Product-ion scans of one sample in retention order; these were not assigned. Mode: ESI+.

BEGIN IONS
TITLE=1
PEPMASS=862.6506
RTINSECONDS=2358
253.2729 25
264.2679 534
265.2701 98
282.2760 72
283.2802 23
490.4946 35
502.4998 181
503.5012 79
504.5037 25
520.5096 999
521.5113 422
522.5132 102
538.5182 51
844.6208 67
845.6203 29
END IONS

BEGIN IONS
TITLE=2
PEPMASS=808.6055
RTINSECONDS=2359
109.0983 57
125.0017 66
131.0867 54
137.1299 60
146.9808 283
147.9831 69
173.1302 54
184.0738 999
206.0492 66
247.2427 60
262.2645 54
264.2659 249
265.2757 60
305.3126 66
343.3417 57
361.2715 189
362.2756 103
387.2885 74
446.3314 72
484.2779 57
603.5272 135
612.5971 60
623.5549 63
625.5134 97
626.5161 192
627.5129 69
630.6345 69
723.5862 57
739.5459 86
742.5262 80
742.5652 100
744.5067 77
749.5015 137
750.5144 172
768.5116 57
806.5706 92
END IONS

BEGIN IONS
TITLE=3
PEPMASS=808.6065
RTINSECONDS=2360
146.9821 234
166.0622 37
184.0733 999
184.1240 48
185.0747 62
212.2051 36
226.9508 41
237.1075 36
264.2681 86
265.2701 59
265.9559 43
267.2609 37
308.1711 48
361.0401 34
361.2768 98
362.2857 66
362.9288 39
387.2916 50
446.3482 37
588.1194 43
603.5371 70
622.5073 59
623.5033 43
624.5055 68
625.5190 218
626.5229 54
626.5815 36
664.5027 36
742.5486 46
743.4920 36
743.5488 50
749.5141 175
750.5043 73
751.5365 71
790.6791 52
806.5661 48
END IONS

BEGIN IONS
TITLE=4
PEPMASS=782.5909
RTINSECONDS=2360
94.0739 32
96.9533 40
104.1064 31
124.9972 27
132.0877 27
145.1070 28
146.9831 259
147.9895 28
156.1834 31
164.0113 32
164.9879 30
184.0737 999
185.0743 46
201.1676 32
203.1860 30
341.3036 27
361.2767 87
362.2727 42
362.9238 27
387.3026 30
392.3109 33
429.2614 33
442.2537 27
544.0468 35
555.3268 27
577.5088 67
578.5288 33
599.4988 59
599.5062 71
600.5092 69
601.4955 27
639.5673 57
721.5358 30
723.4942 144
724.5027 129
725.4988 42
END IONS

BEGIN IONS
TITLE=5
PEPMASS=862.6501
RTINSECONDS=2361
252.2670 38
256.2647 40
264.2686 381
265.2702 78
282.2785 78
490.4997 24
502.4988 154
503.5042 63
504.5118 29
520.5088 999
521.5112 428
522.5141 60
538.5259 31
682.5538 26
683.5563 21
844.6127 69
845.6156 29
END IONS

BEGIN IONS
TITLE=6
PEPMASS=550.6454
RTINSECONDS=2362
120.9691 555
129.9871 610
138.1233 666
155.1416 583
266.1017 555
270.2788 999
299.3561 527
311.2534 527
311.2920 583
312.2643 777
325.1905 832
346.1763 583
412.3680 583
474.3701 638
494.3387 749
543.5181 610
548.4056 804
548.6226 583
END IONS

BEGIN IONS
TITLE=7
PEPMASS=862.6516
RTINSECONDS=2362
264.2689 482
265.2722 107
282.2784 71
490.4998 37
502.4967 181
503.5016 90
504.5063 24
520.5088 999
521.5114 409
522.5175 91
523.5197 25
538.5202 25
539.5283 20
682.5621 27
844.6210 53
845.6243 39
846.6179 29
END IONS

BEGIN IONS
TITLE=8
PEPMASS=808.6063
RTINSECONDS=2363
136.1189 52
146.9805 311
181.9480 67
183.8812 59
184.0734 999
185.0774 146
196.0710 57
203.1788 59
252.2600 59
264.2673 136
341.2632 119
355.2797 54
361.2716 200
362.2845 84
363.2938 54
374.3097 52
377.2040 54
388.2066 57
389.2947 52
391.1933 52
392.2714 54
406.2022 57
478.3667 64
526.3184 64
603.5446 52
604.5384 87
623.4882 69
625.5123 210
627.5204 52
685.5040 52
742.5240 77
746.4982 59
749.5051 242
750.5150 158
805.5483 57
806.5698 62
END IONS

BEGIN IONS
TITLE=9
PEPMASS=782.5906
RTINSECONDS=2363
135.0055 26
146.9809 247
147.1232 26
147.9878 33
162.9599 27
164.9904 27
167.9814 28
184.0733 999
185.0740 73
185.1370 26
186.0796 26
199.1481 25
203.1799 35
241.1687 25
267.2251 36
269.2210 24
333.1584 42
333.3181 28
341.2608 35
361.2711 38
362.2773 31
363.2881 28
386.2973 25
388.3016 31
419.8178 35
420.3129 31
446.1127 28
500.3036 27
573.4489 28
599.5032 107
600.5010 78
663.1656 25
723.4937 115
724.4888 113
725.5036 27
780.5573 28
END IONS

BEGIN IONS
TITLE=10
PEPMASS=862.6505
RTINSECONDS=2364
264.2686 434
265.2728 88
282.2807 100
283.2787 23
490.4954 33
502.4979 113
503.5014 65
504.5088 35
520.5082 999
521.5110 494
522.5138 69
539.5165 29
844.6200 62
845.6146 44
END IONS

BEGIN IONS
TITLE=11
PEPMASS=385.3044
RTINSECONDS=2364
324.3128 703
343.2199 777
378.9281 999
END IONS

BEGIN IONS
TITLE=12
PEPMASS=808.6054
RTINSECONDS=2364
121.1037 56
146.9813 186
163.1442 46
164.9921 81
184.0725 999
185.0809 74
247.2425 41
262.2597 54
263.2555 48
264.2737 99
353.2179 43
361.2775 97
362.2720 60
388.3203 41
393.3472 60
446.3389 46
448.3537 46
455.2927 43
469.3262 41
525.3323 46
528.3487 41
589.3303 41
603.5341 46
625.5244 141
628.5338 43
629.6146 81
697.8594 46
739.5183 56
742.5563 85
743.5449 41
745.5100 41
749.5129 199
750.5253 188
750.5889 46
751.5087 56
806.5616 77
END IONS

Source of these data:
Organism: Homo sapiens
Acquired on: maXis
Clinical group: cystic fibrosis
Material: sputum
Method: maXis instrument, HPLC
Title: CF sputum HPLC CF v non-CF maxis
Keywords: Cystic Fibrosis
Accession: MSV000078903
